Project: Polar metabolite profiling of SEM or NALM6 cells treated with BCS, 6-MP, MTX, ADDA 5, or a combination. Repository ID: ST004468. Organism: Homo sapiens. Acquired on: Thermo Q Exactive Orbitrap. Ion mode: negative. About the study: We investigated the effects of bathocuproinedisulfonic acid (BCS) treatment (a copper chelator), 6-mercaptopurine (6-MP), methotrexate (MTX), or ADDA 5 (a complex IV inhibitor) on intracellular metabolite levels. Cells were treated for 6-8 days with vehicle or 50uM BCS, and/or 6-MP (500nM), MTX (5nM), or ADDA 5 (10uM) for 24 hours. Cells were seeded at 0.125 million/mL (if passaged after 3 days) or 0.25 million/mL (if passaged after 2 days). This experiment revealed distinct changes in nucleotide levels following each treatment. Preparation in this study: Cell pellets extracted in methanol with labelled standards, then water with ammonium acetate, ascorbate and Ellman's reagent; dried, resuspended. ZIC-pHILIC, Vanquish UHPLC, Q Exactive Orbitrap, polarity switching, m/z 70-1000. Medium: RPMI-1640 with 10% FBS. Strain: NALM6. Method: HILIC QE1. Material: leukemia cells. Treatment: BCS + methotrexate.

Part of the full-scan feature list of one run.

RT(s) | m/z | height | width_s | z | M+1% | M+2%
743 | 315.995 | 6.5e5 | 5 | - | - | -
743 | 337.042 | 5.2e5 | 3 | 1 | 13 | 4
743 | 382.966 | 5.2e5 | 3 | - | - | -
743 | 257.982 | 4.3e5 | 3 | - | - | -
746 | 315.995 | 6.9e5 | 5 | 1 | 13 | 3
747 | 337.042 | 4.0e5 | 5 | - | - | -
751 | 189.004 | 6.3e6 | 12 | - | - | -
751 | 94.981 | 3.4e6 | 10 | - | - | -
751 | 128.035 | 3.3e6 | 13 | - | - | -
751 | 129.020 | 1.9e6 | 18 | - | - | -
751 | 88.988 | 1.1e6 | 5 | - | - | -
751 | 138.020 | 1.1e6 | 15 | - | - | -
751 | 99.009 | 5.2e5 | 18 | - | - | -
751 | 88.004 | 4.8e5 | 18 | - | - | -
751 | 96.970 | 3.6e5 | 18 | - | - | -
753 | 382.966 | 6.5e5 | 5 | - | - | -
753 | 315.995 | 4.4e5 | 5 | - | - | -
753 | 229.959 | 4.0e5 | 5 | - | - | -
756 | 347.026 | 2.2e6 | 3 | 1 | 11 | 3
756 | 306.986 | 1.7e6 | 3 | 1 | 16 | 9
756 | 335.017 | 9.3e5 | 3 | 1 | 13 | 9
756 | 382.966 | 8.4e5 | 3 | 1 | 13 | 9
756 | 229.959 | 3.9e5 | 3 | - | - | -
756 | 255.233 | 3.6e5 | 6 | - | - | -
759 | 395.969 | 1.3e6 | 3 | - | - | -
759 | 335.017 | 9.3e5 | 3 | - | - | -
759 | 396.961 | 6.7e5 | 3 | - | - | -
759 | 257.982 | 5.0e5 | 3 | 1 | 17 | 12
764 | 175.025 | 3.4e6 | 20 | - | - | -
764 | 213.982 | 3.3e6 | 20 | 1 | 8 | 4
764 | 147.030 | 2.2e6 | 20 | 1 | 6 | -
764 | 129.019 | 1.9e6 | 8 | 1 | 6 | -
764 | 145.014 | 1.8e6 | 20 | - | - | -
764 | 187.966 | 1.6e6 | 10 | - | - | -
764 | 88.988 | 1.5e6 | 7 | - | - | -
764 | 306.986 | 1.5e6 | 5 | - | - | -
764 | 347.026 | 1.5e6 | 7 | - | - | -
764 | 116.983 | 1.5e6 | 13 | 1 | 4 | -
764 | 106.996 | 9.9e5 | 8 | - | - | -
764 | 143.976 | 9.6e5 | 7 | - | - | -
764 | 101.025 | 7.9e5 | 5 | 1 | 5 | -
764 | 136.040 | 7.3e5 | 20 | - | - | -
764 | 110.025 | 6.2e5 | 20 | - | - | -
764 | 88.004 | 5.9e5 | 13 | - | - | -
764 | 122.025 | 5.1e5 | 20 | - | - | -
766 | 361.042 | 9.5e5 | 13 | 1 | 16 | -
766 | 304.996 | 1.1e6 | 5 | - | - | -
769 | 94.981 | 6.0e6 | 18 | - | - | -
769 | 111.009 | 1.0e6 | 15 | - | - | -
769 | 191.020 | 8.5e5 | 18 | 1 | 7 | -
769 | 99.009 | 8.2e5 | 18 | - | - | -
769 | 80.965 | 7.3e5 | 18 | - | - | -
769 | 117.019 | 6.8e5 | 18 | - | - | -
769 | 89.025 | 6.3e5 | 18 | - | - | -
769 | 166.015 | 6.2e5 | 18 | 1 | 14 | -
769 | 75.009 | 6.0e5 | 18 | - | - | -
769 | 87.009 | 5.9e5 | 15 | - | - | -
769 | 96.970 | 5.5e5 | 18 | - | - | -
769 | 129.031 | 5.4e5 | 20 | - | - | -
769 | 161.009 | 3.9e5 | 18 | - | - | -
773 | 135.030 | 6.5e6 | 7 | 1 | 4 | 5
773 | 304.996 | 5.0e6 | 3 | 1 | 8 | 2
773 | 257.982 | 3.7e6 | 3 | 1 | 14 | 17
773 | 306.986 | 3.5e6 | 3 | 1 | 12 | 8
773 | 88.988 | 2.7e6 | 8 | 1 | 2 | -
773 | 169.992 | 1.5e6 | 12 | - | - | -
773 | 304.000 | 1.2e6 | 3 | - | - | -
773 | 423.023 | 1.2e6 | 3 | - | - | -
773 | 289.002 | 1.1e6 | 4 | 1 | 8 | 8
773 | 207.015 | 7.7e5 | 7 | - | - | -
773 | 132.030 | 7.4e5 | 7 | - | - | -
773 | 233.011 | 6.8e5 | 3 | - | - | -
773 | 407.028 | 6.7e5 | 3 | - | - | -
773 | 364.991 | 5.8e5 | 4 | 1 | 15 | 14
773 | 175.036 | 5.6e5 | 5 | - | - | -
773 | 165.041 | 5.5e5 | 12 | - | - | -
773 | 138.986 | 5.3e5 | 7 | - | - | -
773 | 155.001 | 4.2e5 | 20 | - | - | -
774 | 127.004 | 2.5e6 | 18 | 1 | 5 | -
774 | 105.019 | 1.5e6 | 13 | - | - | -
774 | 337.042 | 4.6e5 | 8 | - | - | -
774 | 255.233 | 3.5e5 | 5 | - | - | -
778 | 88.004 | 3.8e5 | 5 | - | - | -
779 | 128.035 | 4.0e6 | 21 | 1 | 6 | -
779 | 306.986 | 2.5e6 | 4 | 1 | 13 | 8
779 | 335.017 | 1.5e6 | 5 | 1 | 14 | 12
779 | 138.020 | 1.5e6 | 13 | - | - | -
779 | 382.966 | 1.2e6 | 5 | 1 | 13 | 7
779 | 172.958 | 8.6e5 | 20 | - | - | -
779 | 123.999 | 8.4e5 | 12 | - | - | -
779 | 257.982 | 6.5e5 | 4 | 1 | 10 | 7
779 | 124.017 | 6.3e5 | 12 | - | - | -
779 | 366.971 | 5.7e5 | 4 | 1 | 18 | 7
779 | 255.233 | 5.6e5 | 4 | 1 | 18 | -
779 | 154.947 | 5.1e5 | 7 | - | - | -
779 | 185.987 | 4.7e5 | 12 | - | - | -
779 | 134.047 | 4.5e5 | 13 | - | - | -
779 | 595.994 | 4.4e5 | 4 | - | - | -
779 | 123.009 | 4.2e5 | 12 | - | - | -
779 | 109.041 | 4.1e5 | 21 | - | - | -
